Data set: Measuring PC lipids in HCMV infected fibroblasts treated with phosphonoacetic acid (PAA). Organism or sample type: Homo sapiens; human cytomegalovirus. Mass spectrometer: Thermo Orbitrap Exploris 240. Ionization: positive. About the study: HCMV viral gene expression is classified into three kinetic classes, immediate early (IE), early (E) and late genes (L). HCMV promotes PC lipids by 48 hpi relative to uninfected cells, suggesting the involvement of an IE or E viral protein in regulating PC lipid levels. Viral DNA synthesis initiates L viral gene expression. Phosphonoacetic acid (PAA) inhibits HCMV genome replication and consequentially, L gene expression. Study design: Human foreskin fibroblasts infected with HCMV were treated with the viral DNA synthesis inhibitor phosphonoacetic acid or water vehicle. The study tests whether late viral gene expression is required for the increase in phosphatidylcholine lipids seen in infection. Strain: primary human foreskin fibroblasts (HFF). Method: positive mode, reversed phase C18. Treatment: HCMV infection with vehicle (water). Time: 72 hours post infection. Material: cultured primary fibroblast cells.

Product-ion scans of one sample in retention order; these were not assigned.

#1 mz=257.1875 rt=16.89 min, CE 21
Small peaks (<5%)	72.9062,77.0136,92.8684,154.9350,195.0127,196.0062
Big peaks (>20%)	257.1876

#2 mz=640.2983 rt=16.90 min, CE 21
Mid-size peaks (5-20%)	103.1315,286.1475,289.0276
Big peaks (>20%)	102.1276

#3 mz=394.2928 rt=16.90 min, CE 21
Big peaks (>20%)	71.0232,88.0988,103.9286,119.9977,150.0270,158.0130,176.9236,209.1176,255.7832,394.2981

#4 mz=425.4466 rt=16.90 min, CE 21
Big peaks (>20%)	51.4349,64.8710,68.1597,69.2758,69.5948,98.5434,99.7783,104.7719,107.2667,128.6887,130.3426,149.5994,229.7661,323.3509

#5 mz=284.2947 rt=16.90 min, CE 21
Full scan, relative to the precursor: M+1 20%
Small peaks (<5%)	284.0556
Big peaks (>20%)	284.2946

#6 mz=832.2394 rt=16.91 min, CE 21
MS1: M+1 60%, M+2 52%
Mid-size peaks (5-20%)	221.0849,281.0517,299.0621,359.0287,429.0886,438.4077
Big peaks (>20%)	355.0701,832.2384

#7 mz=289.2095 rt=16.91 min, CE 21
Mid-size peaks (5-20%)	70.0008,75.9292,92.9073,146.1568,149.1531
Big peaks (>20%)	88.1121

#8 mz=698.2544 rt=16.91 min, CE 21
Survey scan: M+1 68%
Mid-size peaks (5-20%)	479.3483,511.2943,637.9279
Big peaks (>20%)	102.1278,129.9250,221.0854,239.0949,239.1718,295.1019,299.0629,303.2806,360.1412,382.2499,462.9226,652.1122,698.2550

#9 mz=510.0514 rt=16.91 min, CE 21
Big peaks (>20%)	96.0748,157.1837,159.0937,203.2162,218.8313,229.0066,242.9053,407.1370

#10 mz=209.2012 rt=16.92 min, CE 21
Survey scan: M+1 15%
Small peaks (<5%)	149.0232,167.0338
Big peaks (>20%)	209.2010

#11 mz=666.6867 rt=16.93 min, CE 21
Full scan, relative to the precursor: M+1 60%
Mid-size peaks (5-20%)	71.1038,101.0255,141.9679,255.2220,267.0123,322.6954,554.3371,565.5684
Big peaks (>20%)	102.1277,666.6879

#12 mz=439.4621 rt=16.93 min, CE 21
Big peaks (>20%)	119.9043,134.9659,190.8798,291.3108

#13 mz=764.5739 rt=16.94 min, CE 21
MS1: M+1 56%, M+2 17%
Big peaks (>20%)	102.1277,764.5740

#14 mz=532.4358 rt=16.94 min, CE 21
Big peaks (>20%)	60.0236,134.1790,142.1226,142.1589,202.0899,214.2696,300.7083,382.8969

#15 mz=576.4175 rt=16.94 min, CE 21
Mid-size peaks (5-20%)	304.1340,452.5387
Big peaks (>20%)	88.1120,102.1278,576.4163

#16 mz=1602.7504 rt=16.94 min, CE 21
Big peaks (>20%)	175.2643,239.0385,276.1789,280.6718,303.5302,319.0758,339.0107,595.5960,796.6105,829.8530,882.6663,934.5726,1092.6154,1112.8403

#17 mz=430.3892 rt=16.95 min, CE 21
Small peaks (<5%)	67.9669,68.0171,191.1918,209.9700,248.9739,305.2843
Mid-size peaks (5-20%)	60.0809,64.9775,98.9843,138.1531,360.0289,430.3892
Big peaks (>20%)	158.9640

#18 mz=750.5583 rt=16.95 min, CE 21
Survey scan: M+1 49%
Big peaks (>20%)	88.1121,750.5585

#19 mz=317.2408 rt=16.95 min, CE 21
Mid-size peaks (5-20%)	231.0105,301.0155
Big peaks (>20%)	102.1276

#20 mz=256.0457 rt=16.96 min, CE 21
Mid-size peaks (5-20%)	88.0756,125.1072
Big peaks (>20%)	194.0091,256.0459

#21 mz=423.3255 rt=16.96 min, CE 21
Mid-size peaks (5-20%)	58.9620,75.0500,304.2425,353.0880
Big peaks (>20%)	423.3253

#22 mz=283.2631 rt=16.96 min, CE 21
Mid-size peaks (5-20%)	89.0597,97.9924,106.9146,128.8530,133.0856,170.0404,202.0900
Big peaks (>20%)	283.2630

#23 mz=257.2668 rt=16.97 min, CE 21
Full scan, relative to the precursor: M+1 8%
Small peaks (<5%)	58.0347,71.9297,129.9417,182.7858,195.0125,196.0052,215.7879
Big peaks (>20%)	257.2669

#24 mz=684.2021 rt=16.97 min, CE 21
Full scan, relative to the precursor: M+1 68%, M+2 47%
Small peaks (<5%)	156.8786,224.1972,281.0522,286.0560,299.0608,315.8185,418.9957,426.0031
Mid-size peaks (5-20%)	73.0470,221.0847,239.0950,341.0185
Big peaks (>20%)	355.0695,359.0286,429.0883,684.2025

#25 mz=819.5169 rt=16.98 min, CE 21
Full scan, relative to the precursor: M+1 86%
Big peaks (>20%)	95.9205,131.0975,156.1749,211.7676,228.7678,248.7870,251.7156,321.2217,394.2725,569.3141,584.2445

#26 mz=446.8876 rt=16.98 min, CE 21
Big peaks (>20%)	84.9993,149.0231,167.0336,174.9380,329.3713,395.2773

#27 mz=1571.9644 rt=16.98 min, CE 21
Big peaks (>20%)	171.1683,184.0707,188.6170,198.1888,206.2830,219.6812,288.8426,359.3859,587.7056,595.7178,717.5007,744.4531

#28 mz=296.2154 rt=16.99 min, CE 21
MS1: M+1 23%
Big peaks (>20%)	125.1073,207.1855,296.2155

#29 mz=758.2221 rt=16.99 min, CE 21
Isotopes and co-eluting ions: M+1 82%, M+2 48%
Small peaks (<5%)	117.8865,167.0557,221.0847,225.0437,233.1140,245.9116,258.2994,325.1635,344.9785,503.3852
Mid-size peaks (5-20%)	149.0450,239.0949,281.0511,341.0177,355.0704,359.0288,415.0364,429.0883,503.1072
Big peaks (>20%)	299.0616,758.2212

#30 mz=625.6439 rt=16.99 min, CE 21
Mid-size peaks (5-20%)	94.9168,136.9421,173.0582,175.9206,227.2304,255.9357,336.0317,495.2316,556.7823
Big peaks (>20%)	88.1121,391.3049,513.2560,538.5430,569.3181,625.6365

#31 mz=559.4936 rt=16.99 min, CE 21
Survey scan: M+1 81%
Big peaks (>20%)	92.8970,109.9333,141.9820,232.9751,279.0731,286.9548,366.9579,438.9437,475.3982,517.4490

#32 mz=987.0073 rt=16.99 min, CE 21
Big peaks (>20%)	233.2763,352.8576,458.9954,861.6863,906.1450

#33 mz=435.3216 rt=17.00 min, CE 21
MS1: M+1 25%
Big peaks (>20%)	91.0256,105.0894,176.1115,255.8717,294.0042,348.2629,411.9139,435.3250

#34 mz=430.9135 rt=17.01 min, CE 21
Small peaks (<5%)	95.0735,98.9842
Mid-size peaks (5-20%)	60.0809,64.9774,430.9140
Big peaks (>20%)	158.9640

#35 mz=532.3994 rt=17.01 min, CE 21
Mid-size peaks (5-20%)	389.0799
Big peaks (>20%)	98.9143,142.1228,429.7466

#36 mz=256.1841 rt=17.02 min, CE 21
Small peaks (<5%)	125.1071,157.0796,194.0093
Big peaks (>20%)	256.1841

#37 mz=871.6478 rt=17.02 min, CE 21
Mid-size peaks (5-20%)	130.8499,173.2138,602.3258,810.4120
Big peaks (>20%)	209.2012

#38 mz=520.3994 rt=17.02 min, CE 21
Big peaks (>20%)	249.9085,260.8039,273.2647,406.3767,503.3072

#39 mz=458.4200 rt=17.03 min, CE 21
Big peaks (>20%)	164.1237,170.1164,240.8612,272.2959,319.3908,333.9931,364.8875

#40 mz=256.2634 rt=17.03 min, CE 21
Mid-size peaks (5-20%)	194.0092
Big peaks (>20%)	256.2633

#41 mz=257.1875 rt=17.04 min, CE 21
Small peaks (<5%)	102.0918,104.9161,131.0845,158.0851,195.0123,196.0045,202.0664,237.2430
Big peaks (>20%)	257.1874

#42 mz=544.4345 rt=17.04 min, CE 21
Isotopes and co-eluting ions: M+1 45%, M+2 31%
Big peaks (>20%)	76.9791,123.1341,227.0833,253.0015,377.3591,422.4323,452.9098,487.2834

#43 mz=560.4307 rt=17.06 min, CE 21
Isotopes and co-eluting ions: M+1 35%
Big peaks (>20%)	65.9046,77.8993,118.9897,170.1541

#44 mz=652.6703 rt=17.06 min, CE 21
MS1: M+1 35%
Mid-size peaks (5-20%)	267.7846,431.6869,629.3316
Big peaks (>20%)	88.1121,344.9551,520.9346

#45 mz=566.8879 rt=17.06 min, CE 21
Big peaks (>20%)	63.0826,64.9775,148.9055,158.9641,282.2786,282.2973,283.2828,299.3058,300.3099,310.3087,310.3296,311.3134,327.3377,328.3393,386.6714,430.9120,562.7947

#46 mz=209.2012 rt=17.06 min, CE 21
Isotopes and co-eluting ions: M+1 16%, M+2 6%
Small peaks (<5%)	149.0233,167.0337
Big peaks (>20%)	209.2010

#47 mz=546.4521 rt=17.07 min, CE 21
Big peaks (>20%)	59.7711,63.3789,69.2521,76.7752,79.1913,121.8075,153.2107,156.1379,343.5962

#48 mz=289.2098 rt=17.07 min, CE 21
Mid-size peaks (5-20%)	50.9716,93.8848,112.0829,200.8245
Big peaks (>20%)	88.1121

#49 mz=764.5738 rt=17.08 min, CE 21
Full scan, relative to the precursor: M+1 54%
Big peaks (>20%)	102.1277,764.5742

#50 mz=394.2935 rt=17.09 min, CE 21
Big peaks (>20%)	79.1084,85.1099,88.1195,114.9078,150.0265,196.1337,209.1175,267.0440,394.2976

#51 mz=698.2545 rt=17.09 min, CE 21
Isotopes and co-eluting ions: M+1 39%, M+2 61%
Mid-size peaks (5-20%)	166.1883,176.2094,211.0792,269.1362,271.3175,422.2679,562.8439
Big peaks (>20%)	221.0848,239.0943,295.1034,369.1207,698.2523

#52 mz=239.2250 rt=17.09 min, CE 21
Mid-size peaks (5-20%)	89.0598,127.1232
Big peaks (>20%)	102.1277

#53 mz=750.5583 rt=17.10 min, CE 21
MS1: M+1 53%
Big peaks (>20%)	88.1120,750.5582

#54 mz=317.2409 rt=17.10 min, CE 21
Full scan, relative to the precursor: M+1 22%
Mid-size peaks (5-20%)	54.9304,97.9165,109.9816,157.9649,249.0360,252.0083,287.8621
Big peaks (>20%)	102.1277,203.0850

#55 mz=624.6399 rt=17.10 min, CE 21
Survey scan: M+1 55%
Mid-size peaks (5-20%)	211.0091,221.0845,262.0090,290.7980,295.1040,338.8762,537.5361,569.3255,607.3250
Big peaks (>20%)	565.5668,624.6352

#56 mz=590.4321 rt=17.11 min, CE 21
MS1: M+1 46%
Mid-size peaks (5-20%)	157.9604,184.0446,423.6530
Big peaks (>20%)	102.1276,590.4307

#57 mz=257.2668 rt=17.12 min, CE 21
Small peaks (<5%)	75.9646,126.1106,140.8546,167.9279,191.1399,194.0090,195.0128,196.0053,201.0936
Big peaks (>20%)	257.2668

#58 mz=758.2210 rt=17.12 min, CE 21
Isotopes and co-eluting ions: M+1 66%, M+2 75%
Big peaks (>20%)	105.0696,105.1105,149.0448,184.0733,202.0899,222.9957,256.7868,281.0516,283.0485,299.0615,300.0617,301.0591,324.9853,357.0647,359.0283,360.0300,416.0377,431.0877,754.6561

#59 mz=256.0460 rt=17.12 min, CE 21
Mid-size peaks (5-20%)	125.1075
Big peaks (>20%)	194.0093,256.0461

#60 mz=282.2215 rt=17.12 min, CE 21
Small peaks (<5%)	80.0742,96.9615,149.1613,153.8697,153.9902,246.7670
Big peaks (>20%)	282.2217

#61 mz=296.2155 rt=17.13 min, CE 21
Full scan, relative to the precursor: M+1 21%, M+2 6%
Small peaks (<5%)	202.0665
Big peaks (>20%)	125.1072,207.1855,296.2154

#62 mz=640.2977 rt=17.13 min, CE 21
Mid-size peaks (5-20%)	153.9459,515.4214,531.5542
Big peaks (>20%)	102.1276,103.1310

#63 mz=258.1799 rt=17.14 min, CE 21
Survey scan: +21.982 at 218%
Small peaks (<5%)	59.0763,134.0286,168.1017,185.8473
Mid-size peaks (5-20%)	196.0044
Big peaks (>20%)	258.1789
